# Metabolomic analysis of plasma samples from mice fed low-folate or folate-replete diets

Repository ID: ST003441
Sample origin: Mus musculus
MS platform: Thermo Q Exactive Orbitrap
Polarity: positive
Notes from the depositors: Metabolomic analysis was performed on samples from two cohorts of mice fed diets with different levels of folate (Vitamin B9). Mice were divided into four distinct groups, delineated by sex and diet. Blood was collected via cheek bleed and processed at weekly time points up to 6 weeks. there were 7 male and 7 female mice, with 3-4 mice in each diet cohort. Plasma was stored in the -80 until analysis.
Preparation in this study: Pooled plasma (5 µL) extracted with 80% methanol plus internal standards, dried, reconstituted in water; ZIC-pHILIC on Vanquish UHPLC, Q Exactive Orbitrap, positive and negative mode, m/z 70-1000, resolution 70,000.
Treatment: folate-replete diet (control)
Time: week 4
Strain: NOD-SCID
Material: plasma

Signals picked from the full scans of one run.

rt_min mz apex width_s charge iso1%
3.57 691.620 7.6e4 29 - -
3.59 263.102 2.7e5 26 - -
3.59 253.118 1.1e5 34 - -
3.59 233.151 1.0e5 28 - -
3.59 875.787 9.2e4 73 - -
3.59 396.916 9.0e4 95 - -
3.61 112.051 5.1e5 18 - -
3.61 308.085 1.7e5 14 - -
3.61 109.032 1.7e5 12 - -
3.61 113.035 1.6e5 17 - -
3.61 145.061 7.2e4 62 - -
3.63 113.071 2.7e5 28 - -
3.63 186.113 9.6e4 48 - -
3.63 837.547 9.1e4 18 - -
3.63 169.086 7.9e4 14 - -
3.63 144.102 7.4e4 42 - -
3.65 98.071 5.9e5 5 - -
3.65 142.086 4.2e5 26 - -
3.65 103.087 3.9e5 6 - -
3.65 73.076 1.0e5 94 - -
3.67 121.040 3.9e5 18 - -
3.67 377.145 3.0e5 24 - -
3.67 151.061 2.8e5 16 - -
3.67 160.097 2.4e5 17 - -
3.67 205.118 2.4e5 18 - -
3.67 159.092 2.0e5 26 - -
3.67 714.617 1.1e5 85 - -
3.67 616.175 9.1e4 81 - -
3.67 897.771 7.8e4 28 - -
3.67 115.095 7.5e4 12 - -
3.67 169.097 7.2e4 20 - -
3.69 204.123 6.7e5 30 - -
3.69 240.102 2.7e5 19 - -
3.69 120.044 1.3e5 19 - -
3.69 141.066 1.1e5 31 - -
3.69 820.583 1.1e5 54 - -
3.69 185.027 9.7e4 16 - -
3.69 251.000 9.2e4 46 - -
3.69 843.404 8.7e4 20 - -
3.69 168.102 8.2e4 42 - -
3.71 118.123 3.6e5 19 - -
3.71 232.145 1.5e5 23 - -
3.71 172.153 1.2e5 118 - -
3.71 702.561 7.3e4 67 - -
3.73 85.028 2.0e5 18 - -
3.75 232.142 1.5e5 24 - -
3.75 232.139 9.3e4 22 - -
3.75 241.093 8.3e4 13 - -
3.75 142.065 7.7e4 22 - -
3.77 183.102 1.2e5 62 - -
3.77 366.210 1.1e5 57 - -
3.77 212.128 1.1e5 35 - -
3.77 453.740 8.2e4 36 - -
3.77 236.916 8.1e4 11 - -
3.77 787.663 7.6e4 12 - -
3.77 902.393 7.6e4 16 - -
3.77 84.620 7.3e4 20 - -
3.79 229.155 4.8e5 44 - -
3.79 245.149 2.4e5 48 - -
3.79 87.511 1.3e5 28 - -
3.79 283.104 1.0e5 22 - -
3.79 206.118 9.2e4 20 - -
3.79 228.123 9.1e4 67 - -
3.79 394.189 8.6e4 40 - -
3.79 646.845 8.0e4 22 - -
3.79 98.984 7.6e4 51 - -
3.79 304.899 7.4e4 13 - -
3.81 150.113 4.6e5 24 - -
3.81 212.178 1.7e5 16 - -
3.81 312.130 1.5e5 22 - -
3.81 161.096 8.3e4 81 - -
3.81 92.082 7.6e4 8 - -
3.85 271.074 4.2e5 24 - -
3.87 836.744 1.1e5 50 - -
3.87 124.039 1.1e5 24 - -
3.87 212.075 7.8e4 18 - -
3.89 212.106 3.7e5 133 - -
3.89 235.080 2.2e5 60 - -
3.89 128.953 1.3e5 71 - -
3.89 180.088 1.0e5 20 - -
3.89 143.154 8.5e4 29 - -
3.91 98.071 3.6e5 5 - -
3.91 151.098 3.3e5 7 - -
3.91 110.071 2.9e5 5 - -
3.91 137.082 2.5e5 7 - -
3.91 122.071 2.0e5 13 - -
3.91 128.082 1.8e5 13 - -
3.91 125.082 1.6e5 11 - -
3.91 84.056 1.6e5 8 - -
3.91 97.076 1.6e5 13 - -
3.91 136.087 1.5e5 36 - -
3.91 156.077 1.3e5 97 - -
3.91 138.103 1.2e5 11 - -
3.91 152.082 1.0e5 42 - -
3.91 142.098 8.5e4 37 - -
3.91 153.058 7.8e4 13 - -
3.91 195.088 7.3e4 82 - -
3.93 231.134 3.8e5 35 - -
3.93 212.015 1.7e5 37 - -
3.93 146.060 7.8e4 13 - -
3.93 249.185 7.6e4 76 - -
3.95 209.102 1.8e5 23 - -
3.95 84.508 1.4e5 11 - -
3.97 195.069 1.1e5 14 - -
3.97 208.191 8.5e4 30 - -
3.99 160.076 1.3e5 15 - -
3.99 276.180 1.2e5 31 - -
3.99 180.102 1.1e5 99 - -
3.99 195.138 8.1e4 19 - -
4.01 169.061 6.2e5 27 - -
4.01 268.104 5.3e5 20 - -
4.01 253.093 4.8e5 17 - -
4.01 139.075 1.2e5 31 - -
4.01 138.066 1.1e5 169 - -
4.01 120.066 1.1e5 18 - -
4.01 336.180 8.0e4 62 - -
4.01 691.620 7.6e4 13 - -
4.01 225.123 7.2e4 37 - -
4.03 365.207 4.4e5 193 - -
4.03 430.380 1.8e5 28 1 38
4.03 898.783 1.5e5 24 - -
4.03 188.165 9.9e4 24 - -
4.03 876.797 9.0e4 63 - -
4.03 326.844 8.8e4 9 - -
4.03 256.118 8.4e4 23 - -
4.03 210.113 7.2e4 37 - -
4.05 227.103 1.5e5 33 - -
4.05 255.134 1.3e5 21 - -
4.05 90.066 1.3e5 15 - -
4.05 896.768 1.1e5 44 1 74
4.05 87.063 9.8e4 26 - -
4.05 115.075 9.4e4 26 - -
4.05 208.097 9.0e4 18 - -
4.05 254.102 8.9e4 18 - -
4.05 89.729 8.8e4 34 - -
4.07 206.081 1.0e6 17 1 11
4.07 257.981 4.8e5 15 - -
4.07 265.097 1.8e5 6 - -
4.07 273.954 1.4e5 15 - -
4.07 175.087 1.1e5 18 - -
4.09 188.071 1.6e5 17 - -
4.09 133.052 1.3e5 12 - -
4.09 318.938 1.1e5 20 - -
4.09 170.081 8.5e4 52 - -
4.09 299.007 8.1e4 11 - -
4.11 114.055 9.3e5 5 - -
4.11 261.144 1.6e5 36 - -
4.11 151.087 1.3e5 24 - -
4.11 198.132 1.2e5 19 - -
4.11 872.768 1.1e5 92 - -
4.11 165.055 1.1e5 15 - -
4.11 420.332 1.0e5 13 - -
4.11 189.123 1.0e5 45 - -
4.11 170.064 8.6e4 18 - -
4.11 156.042 7.7e4 8 - -
4.11 187.108 7.6e4 15 - -
4.11 318.170 7.4e4 20 - -
4.11 212.164 7.3e4 34 - -
4.13 224.092 8.4e5 20 1 13
4.13 136.076 7.6e5 20 1 9
4.13 369.351 7.6e5 144 1 31
4.13 276.196 5.0e5 174 - -
4.13 182.081 3.9e5 19 - -
4.13 313.176 3.4e5 188 - -
4.13 257.113 3.0e5 18 - -
4.13 156.102 2.4e5 31 - -
4.13 384.221 2.1e5 114 - -
4.13 190.107 2.0e5 51 - -
4.13 690.616 1.6e5 58 - -
4.13 874.783 1.4e5 103 - -
4.13 900.798 9.9e4 85 - -
4.13 469.068 8.8e4 15 - -
4.13 92.639 7.6e4 27 - -
4.13 899.787 7.3e4 18 - -
4.15 74.060 2.0e5 62 - -
4.15 174.113 9.0e4 27 - -
4.15 92.083 8.9e4 28 - -
4.17 197.129 6.4e5 24 - -
4.17 178.086 3.5e5 20 - -
4.17 103.087 3.3e5 8 - -
4.17 262.201 1.6e5 20 - -
4.19 84.508 1.3e5 5 - -
4.19 173.117 1.1e5 80 - -
4.19 218.082 9.7e4 21 - -
4.19 246.073 9.6e4 24 - -
4.19 331.002 8.0e4 36 - -
4.23 112.051 4.6e5 20 - -
4.23 172.097 4.6e5 27 - -
4.23 243.134 1.1e5 46 - -
4.23 119.086 8.3e4 32 - -
4.25 843.069 1.1e5 26 - -
4.26 146.118 1.1e5 21 - -
4.26 290.134 1.0e5 34 - -
4.26 229.118 8.1e4 17 - -
4.30 176.083 3.0e5 6 - -
4.30 258.108 2.1e5 20 - -
4.30 371.315 9.5e4 44 - -
4.32 126.055 8.8e4 62 - -
4.34 180.077 1.3e5 14 - -
4.34 92.082 8.7e4 12 - -
4.34 154.050 8.2e4 19 - -
4.34 98.060 8.1e4 10 - -
4.34 393.290 7.6e4 6 - -
4.34 152.071 7.5e4 13 - -
4.36 212.128 9.2e4 26 - -
4.36 140.047 7.5e4 11 - -
4.38 271.092 2.1e5 17 - -
4.38 212.081 1.5e5 55 - -
4.38 206.140 8.9e4 79 - -
4.38 273.145 8.5e4 29 - -
4.38 794.604 7.4e4 12 - -
4.40 136.062 2.6e5 18 - -
4.40 89.618 1.5e5 24 - -
4.40 195.113 9.1e4 39 - -
4.40 215.103 8.7e4 77 - -
4.40 167.118 7.6e4 18 - -
4.42 100.076 5.7e5 30 - -
4.42 103.087 4.1e5 8 - -
4.42 101.071 1.7e5 6 - -
4.42 151.097 1.6e5 8 - -
4.42 163.098 1.1e5 13 - -
4.42 242.113 1.1e5 21 - -
4.42 840.733 1.0e5 23 - -
4.42 112.076 8.7e4 45 - -
4.44 160.097 4.1e5 30 - -
4.44 934.460 8.2e4 13 - -
4.44 244.119 8.1e4 14 - -
4.44 89.729 7.3e4 15 - -
4.46 176.084 5.0e5 13 - -
4.46 217.118 3.7e5 29 - -
4.46 192.102 2.5e5 21 - -
4.46 176.038 2.4e5 20 - -
4.46 143.082 1.5e5 47 - -
4.46 203.092 1.1e5 31 - -
4.46 87.511 1.1e5 15 - -
4.48 117.085 1.0e6 4 - -
4.48 166.097 7.7e5 297 - -
4.48 220.113 1.3e5 7 - -
4.48 172.060 1.0e5 23 - -
4.48 219.174 8.6e4 45 - -
4.48 169.134 7.2e4 19 - -
4.50 238.119 1.6e5 35 - -
4.50 90.066 1.0e5 21 - -
4.50 396.168 9.9e4 8 - -
4.50 199.108 9.1e4 29 - -
4.50 130.055 9.0e4 11 - -
4.50 96.044 8.8e4 31 - -
4.52 152.057 1.1e5 16 - -
4.52 246.114 1.1e5 27 - -
4.52 92.082 1.0e5 23 - -
4.54 621.313 3.8e5 10 2 46
4.54 115.087 1.7e5 11 - -
4.54 163.075 1.2e5 31 - -
4.54 164.092 1.1e5 10 - -
4.54 251.000 9.1e4 21 - -
4.54 167.034 8.0e4 44 - -
4.54 168.113 7.7e4 66 - -
4.56 114.091 7.9e5 69 - -
4.56 176.032 3.0e5 6 - -
4.56 139.042 1.7e5 14 - -
4.56 243.149 1.3e5 125 - -
4.56 165.102 8.4e4 57 - -
4.56 420.332 8.3e4 38 - -
4.58 176.098 5.9e5 23 - -
4.58 176.154 3.4e5 11 - -
4.58 210.134 1.4e5 19 - -
4.58 176.078 1.2e5 15 - -
4.58 176.107 1.0e5 21 - -
4.58 829.553 9.2e4 7 - -
4.58 218.224 7.6e4 13 - -
4.58 800.614 7.5e4 17 - -
4.58 151.112 7.4e4 13 - -
4.58 733.556 7.4e4 17 - -
4.58 421.322 7.3e4 7 - -
4.60 85.076 4.2e5 5 - -
4.60 160.133 1.5e5 7 - -
4.60 336.193 1.1e5 110 - -
4.60 387.179 1.0e5 27 - -
4.60 275.164 1.0e5 10 - -
4.60 186.160 9.3e4 39 - -
4.60 208.191 9.1e4 24 - -
4.60 328.202 7.4e4 12 - -
4.62 138.055 3.9e5 20 - -
4.62 114.061 1.9e5 11 - -
4.62 218.128 1.6e5 23 - -
4.62 117.080 1.5e5 7 - -
4.62 254.069 1.3e5 26 - -
4.62 92.639 9.1e4 13 - -
4.62 127.050 7.5e4 36 - -
4.62 887.563 7.3e4 16 - -
4.64 131.034 7.6e5 23 - -
4.64 220.056 4.2e5 16 - -
4.64 85.028 4.1e5 18 - -
4.64 114.069 3.9e5 17 - -
4.64 177.089 3.6e5 24 - -
4.64 114.062 3.3e5 8 - -
4.64 621.564 3.0e5 6 - -
4.64 296.149 2.5e5 24 - -
4.64 158.118 1.4e5 25 - -
4.64 80.049 1.1e5 38 - -
4.64 102.091 9.7e4 19 - -
4.64 125.082 8.0e4 13 - -
4.64 98.060 7.5e4 16 - -
4.66 198.074 8.2e5 19 - -
4.66 171.076 7.6e5 29 - -
4.66 176.100 7.5e5 24 - -
4.66 114.055 3.9e5 5 - -
4.66 136.048 3.4e5 14 - -
4.66 114.034 2.8e5 16 - -
4.66 86.071 2.6e5 12 - -
4.66 289.047 2.0e5 16 - -
4.66 114.099 1.7e5 11 - -
4.66 289.151 1.5e5 8 - -
4.66 100.112 1.2e5 51 - -
4.66 218.054 8.6e4 17 - -
4.66 135.104 8.3e4 10 - -
4.66 87.063 8.2e4 29 - -
4.66 148.097 7.5e4 14 - -
4.68 176.085 7.2e5 23 - -
4.68 227.125 7.1e5 11 - -
4.68 163.133 1.5e5 193 - -
4.68 353.207 1.4e5 120 - -
4.68 130.055 1.4e5 14 - -
4.68 291.045 1.1e5 16 - -
4.68 302.196 1.0e5 11 - -
4.70 230.144 3.9e5 7 - -
4.70 158.081 3.9e5 35 - -
4.70 327.008 3.2e5 59 - -
4.70 292.066 1.6e5 13 - -
4.70 180.063 1.4e5 11 - -
4.70 220.033 1.3e5 8 - -
4.70 175.090 1.1e5 97 - -
4.70 87.510 9.4e4 14 - -
4.72 325.154 9.6e5 16 1 15
4.72 115.063 7.2e5 13 - -
4.72 118.082 4.0e5 13 - -
4.72 328.172 4.0e5 16 - -
4.72 217.014 2.1e5 16 - -
4.72 186.076 1.7e5 20 - -
4.72 139.067 1.5e5 12 - -
4.72 116.079 1.5e5 13 - -
4.72 176.033 1.1e5 10 - -
4.72 182.085 1.1e5 11 - -
4.72 89.090 1.0e5 11 - -
4.72 219.013 1.0e5 11 - -
4.72 175.148 8.8e4 12 - -
4.74 242.100 6.4e5 31 - -
4.74 220.143 1.8e5 17 - -
4.74 227.139 8.2e4 10 - -
4.76 221.121 9.0e5 31 - -
4.76 339.141 7.2e5 12 1 16
4.76 165.114 5.5e5 290 1 11
4.76 342.159 3.4e5 11 - -
4.76 184.097 2.5e5 36 - -
4.76 119.090 1.4e5 19 - -
4.76 324.091 1.4e5 27 - -
4.76 195.088 1.0e5 7 - -
4.76 307.945 8.5e4 11 - -
4.78 202.107 4.9e5 33 - -
4.78 215.139 4.6e5 43 - -
4.78 208.072 1.9e5 15 - -
4.78 176.071 1.3e5 13 - -
4.78 244.133 8.3e4 10 - -
4.78 89.729 7.6e4 19 - -
4.80 193.083 2.6e5 14 - -
4.80 124.039 1.8e5 24 - -
4.80 220.113 1.7e5 10 - -
4.80 437.170 1.3e5 17 - -
4.80 130.065 1.2e5 14 - -
4.80 434.038 8.8e4 10 - -
4.80 243.103 8.4e4 27 - -
4.80 140.143 8.0e4 74 - -
4.82 451.157 2.3e5 11 - -
4.82 248.064 1.9e5 13 - -
4.82 92.602 1.0e5 12 - -
4.82 92.639 9.7e4 11 - -
4.82 190.061 9.1e4 15 - -
4.82 829.554 7.9e4 12 - -
4.82 239.148 7.9e4 12 - -
4.84 112.051 8.2e5 17 - -
4.84 116.071 6.4e5 21 - -
4.84 116.034 2.0e5 17 - -
4.84 212.179 1.9e5 7 - -
4.84 84.508 1.2e5 15 - -
4.84 92.082 1.1e5 23 - -
4.84 206.040 1.1e5 7 - -
4.84 318.191 8.5e4 10 - -
4.86 144.138 4.3e5 17 - -
4.88 181.053 7.1e5 18 - -
4.88 184.058 1.9e5 15 - -
4.88 227.103 1.0e5 15 - -
4.90 152.047 6.4e5 21 - -
4.90 166.107 3.1e5 13 - -
4.90 88.039 1.7e5 14 - -
4.90 934.460 1.5e5 18 - -
4.90 176.104 1.4e5 17 - -
4.90 171.063 1.2e5 12 - -
4.90 87.510 1.1e5 18 - -
4.90 189.149 1.1e5 118 - -
4.90 87.175 9.2e4 35 - -
